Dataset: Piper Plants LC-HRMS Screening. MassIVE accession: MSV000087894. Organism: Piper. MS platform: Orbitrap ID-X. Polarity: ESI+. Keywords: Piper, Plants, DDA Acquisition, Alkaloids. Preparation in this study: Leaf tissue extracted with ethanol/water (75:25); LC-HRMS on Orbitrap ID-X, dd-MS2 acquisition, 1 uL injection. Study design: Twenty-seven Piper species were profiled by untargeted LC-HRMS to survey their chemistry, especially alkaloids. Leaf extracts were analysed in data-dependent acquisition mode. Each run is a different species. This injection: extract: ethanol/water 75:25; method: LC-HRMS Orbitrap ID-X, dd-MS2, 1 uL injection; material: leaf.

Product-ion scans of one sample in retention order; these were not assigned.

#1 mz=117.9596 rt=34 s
# FAINT (0-10%)
59.9300, 76.9327, 94.9433
# INTENSE (50-100%)
58.0649, 59.0728

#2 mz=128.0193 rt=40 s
# FAINT (0-10%)
60.9575, 60.9952, 88.9524
# MODERATE (10-50%)
70.9795, 84.0112, 102.0217, 120.0324, 125.0113
# INTENSE (50-100%)
88.9900, 107.0007

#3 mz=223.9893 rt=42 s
# FAINT (0-10%)
68.9818, 86.9924, 126.9723, 154.9673, 200.9729
# MODERATE (10-50%)
98.9775, 144.9830, 153.0091, 172.9780, 218.9835
# INTENSE (50-100%)
116.9880, 134.9986, 162.9935, 190.9884

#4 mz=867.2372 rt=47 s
# FAINT (0-10%)
113.8635, 113.8762, 116.9550, 127.0386, 403.2092, 764.8305
# MODERATE (10-50%)
379.0328, 439.0562, 705.1769
# INTENSE (50-100%)
133.0605

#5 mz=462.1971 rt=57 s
# FAINT (0-10%)
90.0226, 137.0599, 150.0552, 157.9654, 159.1962, 162.0544, 164.0700, 172.1394, 212.0698, 213.9563, 240.0672, 268.0609, 284.0562, 296.0559, 319.0725, 379.2270, 416.1235, 417.1067, 444.1214
# MODERATE (10-50%)
166.0863, 212.9488, 257.0923, 285.0874, 399.0987
# INTENSE (50-100%)
313.0826

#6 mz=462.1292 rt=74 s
# FAINT (0-10%)
268.0603, 269.0927, 295.0721, 299.1017, 313.0831
# MODERATE (10-50%)
281.0679, 296.0556
# INTENSE (50-100%)
297.0871, 298.0950

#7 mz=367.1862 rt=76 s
# FAINT (0-10%)
90.9474, 107.9499, 122.0599, 123.0676, 132.9578, 133.9657, 134.9733, 137.0592, 143.9866, 144.9897, 150.0547, 152.0715, 158.9737, 177.9927, 192.0081, 193.0110, 203.0001, 206.0187
# MODERATE (10-50%)
116.9632, 160.9895, 173.9974, 174.9999, 179.0001, 204.0081, 222.0191, 223.0224
# INTENSE (50-100%)
205.0151

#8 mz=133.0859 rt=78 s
# FAINT (0-10%)
59.0682, 70.0730, 90.9476, 91.9477, 114.0449, 118.9633
# MODERATE (10-50%)
72.9369, 73.9373, 86.0962
# INTENSE (50-100%)
87.0995

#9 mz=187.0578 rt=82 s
# FAINT (0-10%)
56.9424, 73.9452, 88.0218, 96.9613, 100.9571, 107.9509, 118.9432, 128.9513
# MODERATE (10-50%)
72.9373, 90.9480, 113.9642
# INTENSE (50-100%)
55.9346

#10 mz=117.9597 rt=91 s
# FAINT (0-10%)
76.9327
# INTENSE (50-100%)
58.0649, 59.0728

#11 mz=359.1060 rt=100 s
# FAINT (0-10%)
260.7969
# MODERATE (10-50%)
242.1053, 283.0846
# INTENSE (50-100%)
359.1063

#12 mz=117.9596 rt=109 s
# FAINT (0-10%)
76.9328
# INTENSE (50-100%)
58.0649, 59.0728
